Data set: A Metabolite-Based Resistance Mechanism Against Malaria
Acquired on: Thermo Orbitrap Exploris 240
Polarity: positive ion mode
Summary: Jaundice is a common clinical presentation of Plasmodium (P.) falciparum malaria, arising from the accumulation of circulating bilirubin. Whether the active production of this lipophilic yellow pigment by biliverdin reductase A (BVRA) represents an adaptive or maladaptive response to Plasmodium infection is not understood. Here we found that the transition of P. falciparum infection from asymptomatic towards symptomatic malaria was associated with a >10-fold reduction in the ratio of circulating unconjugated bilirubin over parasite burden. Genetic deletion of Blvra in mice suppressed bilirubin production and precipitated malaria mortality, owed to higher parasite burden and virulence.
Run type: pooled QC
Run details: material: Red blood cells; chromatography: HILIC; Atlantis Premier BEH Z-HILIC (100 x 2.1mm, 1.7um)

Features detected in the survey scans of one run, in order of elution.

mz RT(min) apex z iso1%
223.1325 0.83 1.1e5 - -
267.1587 0.83 1.1e5 - -
205.1219 0.83 1.0e5 - -
344.2425 0.83 9.9e4 - -
391.1858 0.83 9.7e4 - -
354.2480 0.83 9.6e4 - -
272.1852 0.83 9.5e4 - -
193.1219 0.83 9.3e4 - -
332.2062 0.83 9.1e4 - -
274.1645 0.83 8.7e4 - -
241.1431 0.83 8.6e4 - -
253.1431 0.83 8.5e4 - -
657.2544 0.83 7.9e4 - -
199.1325 0.83 7.7e4 - -
421.1961 0.83 7.5e4 - -
288.2164 0.83 7.2e4 - -
287.1385 0.83 6.9e4 - -
255.1587 0.83 6.8e4 - -
346.2217 0.83 6.3e4 - -
303.1334 0.83 6.1e4 - -
237.1116 0.83 4.4e4 - -
207.1587 0.84 4.2e5 - -
152.0703 0.84 3.5e5 - -
184.0964 0.84 3.3e5 - -
272.1125 0.84 3.3e5 - -
194.0808 0.84 3.0e5 - -
354.2843 0.84 2.8e5 - -
249.1692 0.84 2.5e5 - -
182.1536 0.84 2.3e5 - -
479.2043 0.84 1.9e5 - -
284.3306 0.84 1.7e5 - -
443.2323 0.84 1.2e5 - -
197.1532 0.84 1.2e5 - -
167.1063 0.84 1.1e5 - -
224.1852 0.84 1.1e5 - -
242.2838 0.84 1.1e5 - -
405.1649 0.84 1.1e5 - -
209.1168 0.84 9.7e4 - -
370.2792 0.84 9.2e4 - -
288.1800 0.84 9.1e4 - -
436.1861 0.84 7.9e4 - -
242.1747 0.84 7.5e4 - -
360.2373 0.84 6.4e4 - -
466.1963 0.84 5.6e4 - -
171.1489 0.86 3.3e5 - -
200.1641 0.86 2.4e5 - -
191.1063 0.86 2.0e5 - -
758.5680 0.86 1.9e5 1 38
256.2995 0.86 1.7e5 - -
116.1067 0.86 1.6e5 - -
481.2164 0.86 1.4e5 - -
599.2489 0.86 1.4e5 - -
183.1376 0.86 1.3e5 - -
624.1697 0.86 1.1e5 - -
195.1012 0.86 9.3e4 - -
211.1325 0.86 9.2e4 - -
268.2114 0.86 8.8e4 - -
422.2280 0.86 6.8e4 - -
153.0907 0.86 5.2e4 - -
338.2166 0.86 4.8e4 - -
377.1701 0.87 3.7e5 1 22
209.0934 0.87 3.7e5 - -
295.2110 0.87 2.7e5 - -
316.1175 0.87 2.6e5 - -
228.2682 0.87 2.4e5 - -
296.2427 0.87 2.4e5 - -
299.1385 0.87 2.1e5 - -
177.0907 0.87 2.0e5 - -
760.5840 0.87 1.8e5 1 52
186.1485 0.87 1.5e5 - -
230.1746 0.87 1.5e5 - -
540.2330 0.87 1.4e5 - -
395.1807 0.87 1.3e5 - -
312.2376 0.87 1.3e5 - -
734.5683 0.87 1.1e5 - -
325.2480 0.87 1.1e5 - -
471.1753 0.87 1.0e5 - -
524.2018 0.87 1.0e5 - -
169.1220 0.87 7.7e4 - -
340.2323 0.87 7.7e4 - -
227.1638 0.87 7.0e4 - -
183.1012 0.87 6.6e4 - -
626.1664 0.87 5.9e4 - -
450.3570 0.89 4.2e5 1 25
193.1067 0.89 3.6e5 - -
242.1020 0.89 3.5e5 - -
331.1647 0.89 3.1e5 - -
448.3414 0.89 2.8e5 - -
528.2332 0.89 2.4e5 - -
355.1259 0.89 2.3e5 - -
378.2017 0.89 2.2e5 - -
240.0863 0.89 1.8e5 - -
342.2116 0.89 1.6e5 - -
494.1913 0.89 1.6e5 - -
285.1230 0.89 1.3e5 - -
647.2701 0.89 1.3e5 - -
454.3882 0.89 1.3e5 - -
409.1599 0.89 1.3e5 - -
155.1064 0.89 9.6e4 - -
452.3726 0.89 9.3e4 - -
496.2072 0.89 8.4e4 - -
228.1590 0.89 7.7e4 - -
526.2174 0.89 6.6e4 - -
416.2670 0.89 6.5e4 - -
422.3259 0.90 5.0e5 - -
412.3414 0.90 4.6e5 - -
223.1537 0.90 4.4e5 - -
633.2543 0.90 4.0e5 1 40
268.1751 0.90 2.9e5 - -
210.1121 0.90 2.9e5 - -
210.1333 0.90 2.7e5 - -
401.2613 0.90 2.4e5 - -
198.1485 0.90 2.3e5 - -
87.0438 0.90 2.1e5 - -
421.1597 0.90 1.8e5 - -
445.2876 0.90 1.5e5 - -
228.1227 0.90 1.3e5 - -
489.3137 0.90 1.1e5 - -
181.0856 0.90 8.3e4 - -
184.1329 0.90 5.9e4 - -
70.0650 0.90 4.5e4 - -
391.1493 0.92 4.8e5 - -
193.1431 0.92 4.2e5 - -
696.4360 0.92 3.6e5 - -
363.1544 0.92 3.5e5 - -
701.5577 0.92 3.2e5 - -
450.3780 0.92 3.0e5 - -
214.1070 0.92 3.0e5 - -
636.4223 0.92 2.8e5 - -
244.1175 0.92 2.8e5 - -
379.2482 0.92 2.5e5 - -
544.2279 0.92 2.2e5 - -
678.4692 0.92 2.1e5 - -
328.2324 0.92 2.0e5 - -
512.2018 0.92 2.0e5 - -
349.1387 0.92 1.7e5 - -
423.1755 0.92 1.2e5 - -
560.2211 0.92 8.8e4 - -
196.1328 0.92 5.4e4 - -
302.1018 0.93 4.9e5 - -
284.2063 0.93 4.7e5 - -
287.0803 0.93 4.7e5 - -
316.2112 0.93 4.7e5 - -
510.3908 0.93 4.6e5 - -
133.0857 0.93 4.0e5 - -
494.3596 0.93 3.8e5 - -
546.3529 0.93 3.3e5 - -
270.1543 0.93 3.2e5 - -
610.3701 0.93 3.1e5 - -
622.4065 0.93 3.0e5 - -
580.3596 0.93 2.8e5 - -
188.1278 0.93 2.7e5 - -
260.1124 0.93 2.7e5 - -
238.1646 0.93 2.6e5 - -
347.1231 0.93 2.5e5 - -
528.3919 0.93 2.5e5 - -
125.1071 0.93 2.5e5 - -
165.1118 0.93 2.4e5 - -
122.0962 0.93 2.4e5 - -
212.1640 0.93 2.4e5 - -
540.3294 0.93 2.4e5 - -
267.1798 0.93 2.2e5 - -
552.4011 0.93 2.0e5 - -
584.3551 0.93 2.0e5 2 55
638.4014 0.93 2.0e5 - -
139.1227 0.93 1.8e5 - -
222.1485 0.93 1.7e5 - -
628.3818 0.93 1.5e5 - -
246.0968 0.93 1.5e5 - -
232.1181 0.93 1.5e5 - -
381.1651 0.93 1.3e5 - -
215.1251 0.93 1.3e5 - -
672.4074 0.93 1.3e5 - -
606.8701 0.93 1.1e5 - -
650.8960 0.93 1.1e5 - -
738.4464 0.93 1.1e5 - -
556.2243 0.93 9.2e4 - -
690.5617 0.93 8.7e4 - -
175.0962 0.93 7.3e4 - -
208.1329 0.93 7.1e4 - -
180.1016 0.93 7.1e4 - -
89.0595 0.95 3.7e5 - -
186.9807 0.95 3.4e5 - -
184.1441 0.95 2.6e5 - -
192.9759 0.95 2.3e5 - -
167.0125 0.95 2.2e5 - -
261.1112 0.95 2.2e5 - -
202.1798 0.95 2.2e5 - -
243.2790 0.95 2.0e5 - -
203.1082 0.95 1.7e5 - -
542.2073 0.95 1.2e5 - -
178.1223 0.95 1.2e5 - -
223.9881 0.95 9.7e4 - -
76.0391 0.97 4.3e5 - -
168.1228 0.97 3.7e5 - -
189.0521 0.97 2.9e5 - -
144.9566 0.97 1.7e5 - -
146.1537 0.97 8.5e4 - -
293.1491 0.97 7.9e4 - -
118.1224 0.97 7.5e4 - -
139.9877 0.97 7.2e4 - -
143.9587 0.97 5.6e4 - -
233.0591 0.97 5.4e4 - -
188.9782 0.97 5.0e4 - -
169.1333 0.97 4.7e4 - -
172.1693 0.97 3.7e4 - -
102.1275 0.98 2.9e5 1 10
118.0860 0.98 2.9e5 - -
97.0758 0.98 2.8e5 - -
100.1119 0.98 2.7e5 - -
86.0962 0.98 8.0e4 - -
104.1068 0.98 5.6e4 - -
129.1020 0.98 5.4e4 - -
104.0704 0.98 5.4e4 - -
136.0616 0.98 5.3e4 - -
494.8108 0.98 5.2e4 - -
115.0864 0.98 4.9e4 - -
134.1173 0.98 4.4e4 - -
145.1333 0.98 4.2e4 - -
163.1227 0.98 3.9e4 - -
303.8833 0.98 3.9e4 - -
185.1645 0.98 3.9e4 - -
388.3165 1.00 6.9e4 - -
69.0446 1.00 6.1e4 - -
73.0759 1.00 5.6e4 - -
721.5055 1.00 3.9e4 - -
172.1523 1.00 3.9e4 - -
90.0911 1.01 1.4e5 - -
243.1826 1.03 6.6e4 2 35
100.0755 1.03 4.6e4 - -
196.1540 1.04 1.4e5 1 9
151.0581 1.04 4.3e4 - -
79.0209 1.06 2.6e5 - -
190.1257 1.06 4.8e4 - -
232.1540 1.07 1.4e5 1 14
240.1610 1.07 7.6e4 - -
175.0863 1.12 1.9e5 1 11
374.3008 1.14 5.5e4 1 26
75.0996 1.20 1.6e5 - -
273.2533 1.20 3.7e4 - -
279.0930 1.21 4.6e4 - -
375.3212 1.23 3.0e5 1 24
460.2684 1.23 6.2e4 - -
83.0602 1.24 2.0e5 - -
115.1228 1.24 9.5e4 - -
259.1226 1.26 4.5e4 - -
187.1261 1.26 4.4e4 - -
392.2638 1.29 4.1e4 - -
343.3314 1.30 7.9e4 - -
368.2638 1.30 4.0e4 - -
130.1588 1.32 3.0e5 - -
352.2324 1.32 9.1e4 - -
281.2947 1.34 4.7e4 - -
625.1773 1.34 4.0e4 1 43
326.2531 1.35 4.1e4 - -
708.5103 1.37 4.2e5 1 50
334.3373 1.37 1.2e5 - -
310.2220 1.38 1.2e5 - -
265.1643 1.38 4.1e4 - -
144.9819 1.40 2.4e5 - -
360.3620 1.40 1.1e5 - -
146.9801 1.40 1.0e5 - -
364.3416 1.40 1.0e5 1 29
564.3578 1.40 6.2e4 - -
378.3572 1.40 5.9e4 - -
448.3626 1.40 4.4e4 - -
296.2427 1.40 4.2e4 - -
344.2274 1.41 3.9e5 1 18
393.1651 1.41 2.9e5 - -
388.2536 1.41 2.5e5 1 23
198.0758 1.41 2.1e5 - -
432.2796 1.41 2.0e5 1 19
287.0804 1.41 1.9e5 - -
438.3782 1.41 1.5e5 - -
476.3058 1.41 1.3e5 1 31
520.3319 1.41 8.9e4 - -
354.2482 1.41 7.7e4 - -
322.2583 1.41 6.4e4 - -
256.2996 1.41 5.7e4 - -
195.1853 1.41 5.3e4 - -
392.3730 1.41 4.8e4 - -
364.2325 1.41 4.3e4 - -
209.1381 1.41 4.1e4 - -
170.1173 1.43 4.5e5 - -
372.3103 1.43 4.2e5 - -
386.3260 1.43 3.5e5 - -
398.3259 1.43 3.4e5 - -
347.1597 1.43 3.2e5 - -
283.1747 1.43 3.0e5 1 12
188.1278 1.43 2.6e5 - -
328.2325 1.43 2.5e5 1 20
253.2635 1.43 1.7e5 1 15
318.2998 1.43 1.6e5 - -
228.2682 1.43 1.1e5 - -
296.2063 1.43 1.1e5 - -
528.2333 1.43 9.6e4 - -
333.1442 1.43 9.3e4 - -
370.2946 1.43 7.3e4 - -
269.2584 1.43 7.0e4 - -
181.1697 1.43 6.3e4 - -
230.2475 1.43 5.3e4 - -
320.2063 1.43 4.8e4 - -
326.2169 1.43 4.4e4 - -
422.3835 1.43 4.3e4 - -
327.2010 1.43 4.0e4 - -
376.2323 1.43 3.9e4 - -
466.4094 1.43 3.8e4 - -
348.2375 1.43 3.7e4 - -
274.2737 1.44 4.3e5 1 19
619.1627 1.44 3.4e5 1 39
167.1540 1.44 2.7e5 - -
315.1335 1.44 2.2e5 1 22
261.1305 1.44 2.1e5 - -
277.1044 1.44 2.0e5 - -
214.2526 1.44 1.4e5 - -
408.3678 1.44 1.2e5 - -
328.2132 1.44 7.7e4 - -
326.3776 1.44 5.6e4 - -
393.3386 1.44 5.3e4 - -
456.3312 1.44 5.2e4 - -
321.1304 1.44 5.1e4 - -
358.2947 1.44 4.6e4 - -
200.2370 1.44 4.5e4 - -
296.1699 1.44 4.3e4 - -
483.4078 1.46 4.0e4 - -
212.1490 1.47 4.4e5 - -
284.1871 1.47 3.8e5 - -
233.0783 1.47 3.5e5 - -
217.1043 1.47 3.2e5 - -
89.0595 1.47 1.2e5 - -
133.0857 1.47 1.1e5 - -
283.1906 1.47 8.8e4 - -
177.1118 1.47 8.7e4 - -
223.9881 1.47 5.1e4 - -
325.2480 1.47 4.1e4 - -
665.1636 1.47 3.9e4 - -
697.2107 1.49 2.4e5 1 48
452.3939 1.49 1.1e5 - -
298.1856 1.49 5.8e4 - -
254.1594 1.49 5.1e4 - -
439.3817 1.49 4.6e4 - -
174.1308 1.49 3.8e4 - -
690.1082 1.50 1.8e5 1 34
496.4199 1.50 1.0e5 1 30
182.1900 1.50 9.4e4 - -
675.1377 1.50 4.6e4 - -
360.2375 1.50 4.4e4 - -
722.1185 1.50 4.1e4 - -
295.2111 1.50 3.8e4 - -
350.2167 1.50 3.7e4 - -
90.0548 1.52 2.3e5 - -
391.1494 1.52 1.9e5 1 21
288.2166 1.52 9.3e4 - -
223.9433 1.52 6.1e4 - -
705.2430 1.52 4.8e4 - -
184.0965 1.52 3.8e4 - -
77.1325 1.54 3.4e5 - -
468.3887 1.54 1.4e5 - -
600.4671 1.54 7.6e4 - -
614.4825 1.54 7.0e4 - -
735.2700 1.54 6.9e4 - -
540.4461 1.54 6.7e4 - -
661.1735 1.55 3.7e5 1 47
661.2333 1.55 3.7e5 1 30
228.1955 1.55 3.2e5 - -
450.3206 1.55 2.2e5 - -
617.1455 1.55 2.1e5 - -
341.2429 1.55 1.9e5 - -
68.6873 1.55 1.8e5 - -
68.2427 1.55 1.8e5 - -
617.2049 1.55 1.8e5 - -
154.0452 1.55 1.5e5 - -
655.2073 1.55 1.5e5 1 27
675.2120 1.55 1.4e5 - -
720.2339 1.55 1.3e5 - -
698.0902 1.55 1.1e5 - -
570.4566 1.55 1.0e5 - -
384.2950 1.55 9.2e4 - -
556.4412 1.55 8.3e4 - -
705.1610 1.55 6.6e4 - -
674.2168 1.55 6.4e4 - -
154.2959 1.55 6.1e4 - -
632.1693 1.55 5.0e4 - -
73.0229 1.55 4.3e4 - -
76.0392 1.57 4.9e5 - -
173.0782 1.57 4.0e5 - -
697.1893 1.57 2.8e5 1 27
139.1228 1.57 2.4e5 - -
77.2441 1.57 2.0e5 - -
379.1495 1.57 2.0e5 - -
316.2111 1.57 1.9e5 - -
815.2595 1.57 1.7e5 - -
660.1656 1.57 1.5e5 - -
482.4044 1.57 1.5e5 - -
803.2966 1.57 1.5e5 1 59
407.1443 1.57 1.4e5 - -
544.2285 1.57 1.2e5 - -
512.4148 1.57 1.1e5 - -
301.9571 1.57 1.1e5 - -
362.2533 1.57 8.2e4 - -
